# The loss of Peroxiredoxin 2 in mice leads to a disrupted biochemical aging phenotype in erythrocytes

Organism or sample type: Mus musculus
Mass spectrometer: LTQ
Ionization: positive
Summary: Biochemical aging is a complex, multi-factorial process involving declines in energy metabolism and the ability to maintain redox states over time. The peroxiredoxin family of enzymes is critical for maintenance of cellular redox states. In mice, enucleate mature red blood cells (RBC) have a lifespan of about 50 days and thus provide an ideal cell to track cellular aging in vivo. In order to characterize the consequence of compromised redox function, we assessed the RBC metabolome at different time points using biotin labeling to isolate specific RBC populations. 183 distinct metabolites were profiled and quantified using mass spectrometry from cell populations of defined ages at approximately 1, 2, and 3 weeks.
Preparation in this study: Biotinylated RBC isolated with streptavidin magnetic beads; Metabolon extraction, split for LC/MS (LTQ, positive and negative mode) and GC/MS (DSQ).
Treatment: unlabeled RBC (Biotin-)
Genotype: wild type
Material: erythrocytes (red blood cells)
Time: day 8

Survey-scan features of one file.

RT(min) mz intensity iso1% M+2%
5.05 722.9 1.2e4 - -
5.05 600.3 5.3e4 56 -
5.05 556.2 4.5e4 - -
5.05 422.3 4.1e4 - -
5.05 644.3 3.7e4 - -
5.05 276.1 3.6e4 - -
5.05 764.4 2.9e4 - -
5.05 511.3 1.4e4 - -
5.05 462.1 1.3e4 - -
5.05 583.0 1.3e4 - -
5.05 572.3 1.3e4 - -
5.05 681.8 1.2e4 - -
5.05 722.0 1.1e4 - -
5.06 561.4 9.1e4 33 -
5.06 810.1 8.7e4 - -
5.06 326.4 8.2e4 - -
5.06 824.2 6.7e4 - -
5.06 649.5 6.4e4 50 -
5.06 805.6 6.0e4 - -
5.06 804.9 5.9e4 - -
5.06 104.2 5.9e4 - -
5.06 389.3 4.9e4 - -
5.06 281.3 3.6e4 - -
5.06 807.7 3.4e4 - -
5.06 524.2 3.4e4 - -
5.06 310.1 3.3e4 - -
5.06 693.5 3.3e4 44 -
5.06 840.5 3.1e4 - -
5.06 577.3 2.5e4 - -
5.06 635.5 2.5e4 - -
5.06 350.2 2.4e4 - -
5.06 519.5 2.4e4 - -
5.06 604.4 2.3e4 - -
5.06 843.7 2.2e4 - -
5.06 694.4 2.2e4 - -
5.06 590.2 1.9e4 - -
5.06 559.5 1.8e4 - -
5.06 107.1 1.8e4 - -
5.06 451.2 1.8e4 - -
5.06 674.1 1.7e4 - -
5.06 664.1 1.6e4 - -
5.06 510.5 1.6e4 - -
5.06 492.2 1.5e4 - -
5.06 490.3 1.3e4 - -
5.06 803.5 1.3e4 - -
5.06 612.3 1.2e4 - -
5.07 813.1 5.4e4 - -
5.07 214.2 4.4e4 - -
5.07 686.3 4.3e4 - -
5.07 687.3 3.7e4 58 -
5.07 546.2 2.8e4 - -
5.07 717.3 1.9e4 - -
5.07 406.2 1.8e4 - -
5.07 663.1 1.5e4 - -
5.07 530.1 1.4e4 - -
5.07 514.4 1.3e4 - -
5.07 633.1 1.2e4 - -
5.07 660.2 1.1e4 - -
5.07 619.7 1.2e4 - -
5.07 532.4 1.1e4 - -
5.08 825.2 6.3e4 - -
5.08 284.3 4.7e4 - -
5.08 834.9 4.5e4 - -
5.08 839.6 3.7e4 - -
5.08 754.5 2.8e4 - -
5.08 485.2 2.4e4 - -
5.08 540.1 1.9e4 - -
5.08 621.3 1.8e4 - -
5.08 473.4 1.8e4 - -
5.08 703.2 1.7e4 - -
5.08 557.4 1.7e4 - -
5.08 526.2 1.6e4 - -
5.08 646.6 1.5e4 - -
5.08 541.3 1.4e4 - -
5.08 496.9 1.4e4 - -
5.08 627.2 1.2e4 - -
5.09 454.0 8.4e4 - -
5.09 337.3 5.5e4 - -
5.09 287.1 5.2e4 - -
5.09 716.3 4.9e4 - -
5.09 299.2 4.8e4 - -
5.09 470.3 2.9e4 - -
5.09 744.4 2.7e4 36 -
5.09 471.4 1.8e4 - -
5.09 710.2 1.1e4 - -
5.09 149.1 6.6e4 - -
5.09 460.2 5.4e4 - -
5.09 528.2 4.7e4 - -
5.09 854.8 4.6e4 - -
5.09 853.9 3.7e4 - -
5.09 837.3 3.2e4 - -
5.09 461.3 2.9e4 - -
5.09 695.6 1.9e4 - -
5.09 464.4 1.8e4 - -
5.09 714.0 1.2e4 - -
5.09 774.3 1.2e4 - -
5.10 453.3 7.2e4 - -
5.10 830.5 5.2e4 78 -
5.10 563.5 4.8e4 46 -
5.10 855.8 4.4e4 - -
